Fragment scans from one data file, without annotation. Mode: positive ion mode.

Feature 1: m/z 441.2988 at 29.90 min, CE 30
strong (>30%): 441.2980
medium (5-30%): 78.9406 87.8639 106.0682 109.8604 110.0784 134.8304 141.8755 191.9429 263.1543 315.1568 332.6749 347.7830 347.9627

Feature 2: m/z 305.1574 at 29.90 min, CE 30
strong (>30%): 305.1573
weak (<5%): 84.9597 178.2259 191.8803 220.9064 253.8808 259.2423 271.8516 279.9213 281.9056

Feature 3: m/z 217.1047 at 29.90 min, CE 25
strong (>30%): 217.1047
medium (5-30%): 114.9710 176.9717 194.9823
weak (<5%): 56.9640 72.0800 84.9590 88.9755 102.9697 132.9817 174.9687 175.9713 194.9433 198.9963

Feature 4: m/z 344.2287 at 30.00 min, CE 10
strong (>30%): 327.2019
medium (5-30%): 283.8925 297.9196 301.9029 344.2285
weak (<5%): 60.0092 116.9677 133.0860 147.8325 199.9819 232.9290 241.9762 333.3763 339.8449

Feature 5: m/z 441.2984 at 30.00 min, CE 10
strong (>30%): 441.2983
weak (<5%): 78.0558 305.3333 337.8445 381.1235 405.2279 409.8562 424.2551 434.6701

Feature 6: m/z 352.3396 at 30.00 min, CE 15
strong (>30%): 329.3235 352.3393
medium (5-30%): 93.0366 93.1293 96.0296 245.2280
weak (<5%): 133.9846 139.8179 207.0277 251.2503 273.8941 302.7932 344.1298

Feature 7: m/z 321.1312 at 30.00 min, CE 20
strong (>30%): 321.1318
medium (5-30%): 98.9844 277.0972
weak (<5%): 233.0704 249.0058 257.2272 257.8416 274.8540 278.8975 280.9336 292.8362 297.8687 303.2334 303.3047

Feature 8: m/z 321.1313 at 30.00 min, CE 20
strong (>30%): 321.1319
medium (5-30%): 98.9845
weak (<5%): 86.9606 95.8863 124.9383 148.0188 170.9567 243.8177 275.8529 298.8888 303.1958 307.3837

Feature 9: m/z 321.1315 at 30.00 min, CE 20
strong (>30%): 321.1318
weak (<5%): 78.9089 80.0691 98.9841 124.8843 159.9597 178.2281 254.9463 257.2268 257.9730 259.2430 290.9205 297.8695 303.2315

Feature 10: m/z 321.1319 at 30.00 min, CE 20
strong (>30%): 321.1319
weak (<5%): 50.0312 78.9202 98.9844 127.1318 144.0903 155.1056 175.1004 219.1734 230.8264 297.8679 309.6643

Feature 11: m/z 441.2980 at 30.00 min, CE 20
strong (>30%): 441.2979
weak (<5%): 58.9023 86.9405 93.8913 96.9118 111.0200 118.0824 153.9402 184.0765 227.2148 315.1563 388.9214 411.8759

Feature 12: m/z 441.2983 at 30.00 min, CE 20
strong (>30%): 441.2983
weak (<5%): 62.9047 72.9538 75.9601 126.0792 156.9670 187.9544 307.9413 327.7709 389.3361 404.0017 430.1222 432.2946

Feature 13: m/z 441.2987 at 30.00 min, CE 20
strong (>30%): 441.2986
medium (5-30%): 178.2256
weak (<5%): 80.0874 121.0435 131.0861 277.2581 279.1794 304.2686 315.1575 431.7673

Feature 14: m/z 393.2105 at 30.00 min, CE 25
strong (>30%): 393.2101
weak (<5%): 81.0702 99.9904 152.8633 162.8430 178.2257 190.0171 218.7707 232.9281 261.8611 276.0686 322.2735 364.8384

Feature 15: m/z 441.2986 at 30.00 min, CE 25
strong (>30%): 441.2982
weak (<5%): 75.0488 112.0308 119.9398 135.1103 165.0913 167.1312 236.9962 286.2502 287.7778 309.3695 315.1571 376.1555 408.1546

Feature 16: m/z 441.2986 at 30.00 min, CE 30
strong (>30%): 441.2985
medium (5-30%): 104.0175 104.1244 174.1655 204.2600 256.9086 315.1577 367.3138 383.9075
weak (<5%): 55.9161 58.9408 132.0255

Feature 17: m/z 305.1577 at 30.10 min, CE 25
strong (>30%): 305.1576
weak (<5%): 84.9600 180.1024 259.2428 259.8808

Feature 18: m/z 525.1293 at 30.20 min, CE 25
strong (>30%): 479.1233
medium (5-30%): 321.1012
weak (<5%): 69.9128 72.9603 74.9062 175.0875 287.1267 287.3227 323.9252 328.2504 349.1975 363.1140 420.9473 503.1339

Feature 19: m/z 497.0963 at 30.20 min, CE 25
strong (>30%): 277.0739 321.1103 339.0744
medium (5-30%): 165.0911 293.0685 295.0847 321.0637 362.0915
weak (<5%): 69.9391 178.2144 305.0802 321.1891 391.0448 497.0982

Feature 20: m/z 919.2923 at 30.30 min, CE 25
strong (>30%): 479.1232
medium (5-30%): 497.1330
weak (<5%): 184.0033 283.2055 321.1011 363.1119 419.1011 805.3047

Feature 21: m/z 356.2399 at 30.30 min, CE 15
strong (>30%): 356.2400
weak (<5%): 60.0810 135.1157

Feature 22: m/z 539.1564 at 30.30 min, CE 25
strong (>30%): 479.1231 498.0955
medium (5-30%): 111.0098 211.1644 264.8665 321.1017 322.0625 340.0735 363.1127 382.7826 423.4395 483.7428 501.1078
weak (<5%): 181.9342

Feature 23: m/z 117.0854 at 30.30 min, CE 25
strong (>30%): 75.9357 93.9463 117.0854
medium (5-30%): 111.9570 115.0546
weak (<5%): 56.9651 57.9351 58.9329 74.9379 75.0635 77.9513 89.0905 91.0546 107.1011

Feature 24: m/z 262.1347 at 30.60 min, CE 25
strong (>30%): 262.1345
weak (<5%): 77.9203 81.8917 84.9600 102.9704 107.1104 166.1225 171.1110 238.9457 239.0589 244.1186 245.0964 256.8957

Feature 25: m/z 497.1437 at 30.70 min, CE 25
strong (>30%): 321.1105
medium (5-30%): 322.0612
weak (<5%): 205.1224 214.9977 233.0085 275.0193 334.0616 377.0914 438.0748

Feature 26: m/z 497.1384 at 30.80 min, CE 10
strong (>30%): 321.1068 497.1374

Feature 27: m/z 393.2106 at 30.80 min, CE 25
strong (>30%): 393.2101
weak (<5%): 56.9283 61.0111 69.9716 90.0523 137.1025 217.1222 240.7570 250.9387 254.0708 276.0700 353.0482 371.0927 390.8705

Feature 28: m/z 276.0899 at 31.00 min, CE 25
strong (>30%): 217.0526 233.0476 235.0632 253.0739
medium (5-30%): 131.0006 193.0162 197.0111 215.0368 243.0433 245.0586 263.0695
weak (<5%): 86.0966 195.0320 251.0582

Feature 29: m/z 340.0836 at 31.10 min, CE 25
strong (>30%): 240.0195 260.1288
medium (5-30%): 85.0286 111.0267 167.0858 189.0552 196.0300 234.0454 236.0615 254.0716
weak (<5%): 181.0025 238.0515 259.9819 305.2913

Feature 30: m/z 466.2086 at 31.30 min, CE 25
strong (>30%): 290.1757
medium (5-30%): 86.0967
weak (<5%): 84.0809

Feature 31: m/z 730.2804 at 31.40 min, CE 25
strong (>30%): 554.2473
medium (5-30%): 217.2160 232.7466 285.2393 297.6859 376.0441 462.9501 625.1779 650.1835 662.7541 672.3202 730.2757
weak (<5%): 159.9037 516.6774

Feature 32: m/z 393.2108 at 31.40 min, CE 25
strong (>30%): 393.2100
weak (<5%): 52.0265 68.0061 112.9473 161.0596 203.0708 217.0760 217.1230 232.9287 233.0811 277.0719 300.1357 318.1469 332.1171

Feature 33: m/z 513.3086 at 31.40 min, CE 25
strong (>30%): 388.2239 513.3083
medium (5-30%): 380.1662
weak (<5%): 108.9053 148.9824 155.1222 180.1022 337.1987 337.2208 338.9598 356.0670 392.8695 423.2771 434.5214

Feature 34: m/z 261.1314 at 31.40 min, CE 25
strong (>30%): 261.1314

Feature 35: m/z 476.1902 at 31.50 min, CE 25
strong (>30%): 300.1576
medium (5-30%): 476.1900
weak (<5%): 89.0601 133.0863

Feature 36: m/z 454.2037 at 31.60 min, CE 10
strong (>30%): 278.1725 454.2030
weak (<5%): 86.0961 413.2623

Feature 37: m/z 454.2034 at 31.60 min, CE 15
strong (>30%): 278.1725
medium (5-30%): 454.2031
weak (<5%): 86.0962

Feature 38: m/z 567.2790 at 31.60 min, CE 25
strong (>30%): 391.2462
medium (5-30%): 567.2783

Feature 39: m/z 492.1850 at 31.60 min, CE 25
strong (>30%): 272.1628 316.1528
medium (5-30%): 492.1855
weak (<5%): 211.1099 298.2254

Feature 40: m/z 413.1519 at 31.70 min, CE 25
strong (>30%): 122.0274 274.1212 283.1265
medium (5-30%): 237.1470 237.1857 239.1186 253.1158 260.1236 262.1211
weak (<5%): 76.0216 105.0005 123.0305 269.1288

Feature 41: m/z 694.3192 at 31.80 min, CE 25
strong (>30%): 156.0771
medium (5-30%): 332.1097 518.2871 694.3192
weak (<5%): 110.0712 151.8238 168.8536 206.9396 288.8017 328.1346 345.2065 370.6682 674.6179 682.8663

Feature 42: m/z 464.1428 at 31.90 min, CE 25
strong (>30%): 441.1263 459.1370
medium (5-30%): 423.1159
weak (<5%): 252.2326 288.1596 302.2329 464.1421

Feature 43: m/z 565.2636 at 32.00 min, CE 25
strong (>30%): 389.2306
medium (5-30%): 199.0214 441.1266 459.1377 483.1496 565.2633
weak (<5%): 191.8667 200.0075 214.9650 231.8309 389.1690 394.4106 460.0977 531.0529

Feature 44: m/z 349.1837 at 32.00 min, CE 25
strong (>30%): 349.1836
medium (5-30%): 285.0441 303.0546
weak (<5%): 114.0663 267.0334 304.0587 308.0607 313.2170 321.0658

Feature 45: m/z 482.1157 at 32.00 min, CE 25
strong (>30%): 343.1212 361.1312 379.1431 441.1267 459.0999
medium (5-30%): 190.0499 251.1801 325.1110 341.1054 359.1157 371.1261 441.0893 459.1373 477.1102

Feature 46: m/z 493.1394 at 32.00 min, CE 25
strong (>30%): 335.1174 493.1391
medium (5-30%): 317.1064 353.1279
weak (<5%): 221.1539 222.1576 299.1675 300.1713 316.1946 317.1983 349.1327 358.1332 377.1278 405.1238

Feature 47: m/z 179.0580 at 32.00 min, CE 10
strong (>30%): 105.0329 128.0296 142.0451 147.0371 156.0423
medium (5-30%): 56.9651 97.9909 119.0245 133.0399 138.0317 173.0945
weak (<5%): 117.0691 128.9497 137.0347

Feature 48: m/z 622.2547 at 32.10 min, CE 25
strong (>30%): 465.2169 493.2117 509.2068 521.2063 533.2062 539.2169 551.2173
medium (5-30%): 435.2055 453.2166 463.2016 481.2122 491.1960 511.2221 569.2294

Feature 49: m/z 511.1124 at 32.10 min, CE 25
strong (>30%): 291.0895 335.0794 353.0898
medium (5-30%): 289.0739 292.0871 307.0845 309.1004 317.0810 319.0962 335.1839 354.0890 376.1049 387.2160 511.1141

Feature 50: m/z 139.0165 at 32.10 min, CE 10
strong (>30%): 56.9651
medium (5-30%): 97.9909 98.9837 116.9711
weak (<5%): 57.0451 115.9633 122.0591

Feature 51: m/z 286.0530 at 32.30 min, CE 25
strong (>30%): 191.0159 263.0370
medium (5-30%): 199.0210 201.0365 217.0162 217.0313
weak (<5%): 117.0701 148.1126 219.0469 245.0263 281.0482 286.0532

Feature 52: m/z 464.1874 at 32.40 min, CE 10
strong (>30%): 464.1874
medium (5-30%): 288.1567
weak (<5%): 203.0684

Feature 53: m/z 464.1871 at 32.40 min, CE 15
strong (>30%): 288.1568 464.1875
medium (5-30%): 203.0685

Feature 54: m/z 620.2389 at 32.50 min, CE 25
strong (>30%): 433.1908 451.2009 461.1856 489.1806 491.1959 507.1911 519.1912 531.1913 549.2016 567.2122 597.2230
medium (5-30%): 445.1908 463.2010 479.1963

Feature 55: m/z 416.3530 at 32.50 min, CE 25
strong (>30%): 416.3532
weak (<5%): 149.0238

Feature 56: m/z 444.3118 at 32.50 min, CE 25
strong (>30%): 444.3117

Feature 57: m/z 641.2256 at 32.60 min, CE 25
strong (>30%): 289.1416 454.1778 570.1891 600.1992
medium (5-30%): 178.2286 466.1779 482.1735 484.1889 490.1793 496.1890 508.1866 510.1687 554.1940 599.2393

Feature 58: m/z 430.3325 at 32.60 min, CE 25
strong (>30%): 430.3325
weak (<5%): 254.1447

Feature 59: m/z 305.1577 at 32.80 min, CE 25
strong (>30%): 305.1577
weak (<5%): 166.0867 180.1024 241.8702 259.8810

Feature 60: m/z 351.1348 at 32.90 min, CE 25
strong (>30%): 147.0445
medium (5-30%): 333.1734
weak (<5%): 295.1222 305.0701 307.1226 315.1634 323.0809 333.2055

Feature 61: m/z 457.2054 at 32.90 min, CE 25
strong (>30%): 281.1729
medium (5-30%): 457.2053
weak (<5%): 299.1712

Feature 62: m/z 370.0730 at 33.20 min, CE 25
strong (>30%): 262.0403 285.0564 305.0703
medium (5-30%): 185.0965 197.0812 234.0091 257.0251 261.0798 272.2097 275.0355 287.0592 323.0808 347.0815
weak (<5%): 329.0708

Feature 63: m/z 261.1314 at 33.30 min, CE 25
strong (>30%): 261.1314

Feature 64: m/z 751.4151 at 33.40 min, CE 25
strong (>30%): 180.1022 447.2357
medium (5-30%): 181.0976 293.1862 305.1866
weak (<5%): 125.0818 174.9687 318.7454 322.1524 494.5190 511.2003 622.4001 688.7632 709.4424

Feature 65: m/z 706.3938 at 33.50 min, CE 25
strong (>30%): 289.1300 414.2142 593.3346 706.3927
medium (5-30%): 74.0713 343.1660 344.1740 370.2245 372.2040 383.1608 468.2496 469.2570 508.2458 581.3088

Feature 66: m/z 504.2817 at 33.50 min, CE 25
strong (>30%): 328.2490
medium (5-30%): 269.1754 504.2823
weak (<5%): 85.0287

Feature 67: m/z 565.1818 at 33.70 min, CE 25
strong (>30%): 445.1389
medium (5-30%): 83.0857 233.0704 371.1382 389.1484 463.1494
weak (<5%): 232.9973 306.9974 388.3062 389.2292 389.3103 407.1599 431.1588 486.1655

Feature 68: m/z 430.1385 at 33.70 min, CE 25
strong (>30%): 176.9697
medium (5-30%): 188.9698 204.9646 206.9804 211.0634 227.0581 229.0738 255.0897 283.0843 285.1002 315.1110 343.1058 389.1114 407.1220

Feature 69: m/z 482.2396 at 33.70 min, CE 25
strong (>30%): 306.2071
medium (5-30%): 271.1545 305.1728 306.1778 325.1098
weak (<5%): 85.0285 87.9932 242.0785 303.7114 307.1889 323.1199 386.4448 436.2222 470.2129

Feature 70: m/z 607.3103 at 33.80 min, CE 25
strong (>30%): 431.2777 607.3100
weak (<5%): 196.0586 254.0853 259.1563 303.1345 327.0804 376.8262 399.0222 431.2498 440.0194 530.6346 549.0033 587.4371

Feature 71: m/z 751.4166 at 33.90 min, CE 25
strong (>30%): 180.1024 447.2364
medium (5-30%): 118.0041 168.1021 178.2062 181.0973 293.1864 305.1865
weak (<5%): 192.9820 192.9989 248.1419 354.7932 503.7983 550.3463

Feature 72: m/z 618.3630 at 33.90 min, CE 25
strong (>30%): 618.3618
medium (5-30%): 244.0790
weak (<5%): 63.0537 69.8994 95.0584 281.0527 337.7376 471.3708 505.1308 515.7744 523.4373

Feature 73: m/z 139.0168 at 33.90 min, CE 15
strong (>30%): 56.9651
medium (5-30%): 57.0451 97.9909 116.9712
weak (<5%): 98.9837 111.0546 115.9633 122.0592

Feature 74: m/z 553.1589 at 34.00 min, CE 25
strong (>30%): 377.1265
medium (5-30%): 377.2303 378.1245 507.2280
weak (<5%): 253.1433 260.9926 376.1301 377.2007 418.1540 479.2326

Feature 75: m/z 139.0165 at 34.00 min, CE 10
strong (>30%): 56.9651
medium (5-30%): 97.9909 98.9837 116.9711
weak (<5%): 57.0450 111.0546 115.9633 122.0591

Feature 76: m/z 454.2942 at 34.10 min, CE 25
strong (>30%): 454.2938
medium (5-30%): 431.2480
weak (<5%): 199.1331 251.8981 277.1787 278.1801 279.1273 279.1580 279.1938 297.1371 413.2023 413.2372 436.2838 449.2588

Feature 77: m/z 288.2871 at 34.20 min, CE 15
strong (>30%): 288.2871
weak (<5%): 106.0858

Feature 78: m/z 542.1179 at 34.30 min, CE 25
strong (>30%): 281.0688 299.0795 385.0799 501.0916
medium (5-30%): 176.9701 323.0793 325.1691 341.0901 397.0805 399.0594 411.0593 415.0905 439.0907 501.2004

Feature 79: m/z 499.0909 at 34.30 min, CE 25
strong (>30%): 383.0793
medium (5-30%): 281.0481 297.0791 321.0788 323.0582 333.0788 335.0587 365.0688 395.0792 406.0950 409.0590 411.0754 424.1063 439.0680

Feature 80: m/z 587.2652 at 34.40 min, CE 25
strong (>30%): 435.2063 463.2013 505.2123 541.2327
medium (5-30%): 186.9919 214.9865 232.9970 417.1948 419.2110 445.1895 449.2222 477.2152 481.2106 523.2220

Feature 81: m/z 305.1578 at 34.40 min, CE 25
strong (>30%): 305.1577
weak (<5%): 180.1023 219.1061 237.1168 259.8810 264.0661 281.1066 282.1101

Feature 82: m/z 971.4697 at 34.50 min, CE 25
strong (>30%): 463.2014 477.2167 505.2117 523.2225 541.2332 579.2122
medium (5-30%): 232.9974 330.9977 417.1953 435.2053 445.1898 487.2010 565.2330 593.2286

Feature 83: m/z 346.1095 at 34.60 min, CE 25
strong (>30%): 216.0349 234.0455 236.0612 238.0767 261.0928 281.1067 299.1172
medium (5-30%): 219.1061 220.0726 237.1165 257.0615 259.0770 263.0961 323.1173

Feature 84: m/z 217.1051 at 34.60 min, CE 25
strong (>30%): 217.1052
weak (<5%): 74.0967 134.9284 152.9391 170.9497 175.9551

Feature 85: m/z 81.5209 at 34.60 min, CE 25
strong (>30%): 56.9651
medium (5-30%): 70.0129 79.0182
weak (<5%): 54.0341

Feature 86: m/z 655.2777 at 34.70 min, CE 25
strong (>30%): 655.2772
weak (<5%): 52.8935 80.0237 116.0179 118.1057 215.9163 226.2097 409.3675 532.9198 629.1506

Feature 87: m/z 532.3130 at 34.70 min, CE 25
strong (>30%): 356.2803
medium (5-30%): 297.2067 532.3128
weak (<5%): 85.0288

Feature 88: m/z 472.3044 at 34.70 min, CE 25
strong (>30%): 472.3042
medium (5-30%): 454.2935
weak (<5%): 178.2278

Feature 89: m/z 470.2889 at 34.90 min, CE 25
strong (>30%): 470.2887

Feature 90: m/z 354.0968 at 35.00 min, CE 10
strong (>30%): 274.1412 354.0973
weak (<5%): 86.0962 189.0528

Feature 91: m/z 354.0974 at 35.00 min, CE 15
strong (>30%): 274.1412 354.0973
medium (5-30%): 189.0528
weak (<5%): 86.0962

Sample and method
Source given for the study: Homo sapiens
Title: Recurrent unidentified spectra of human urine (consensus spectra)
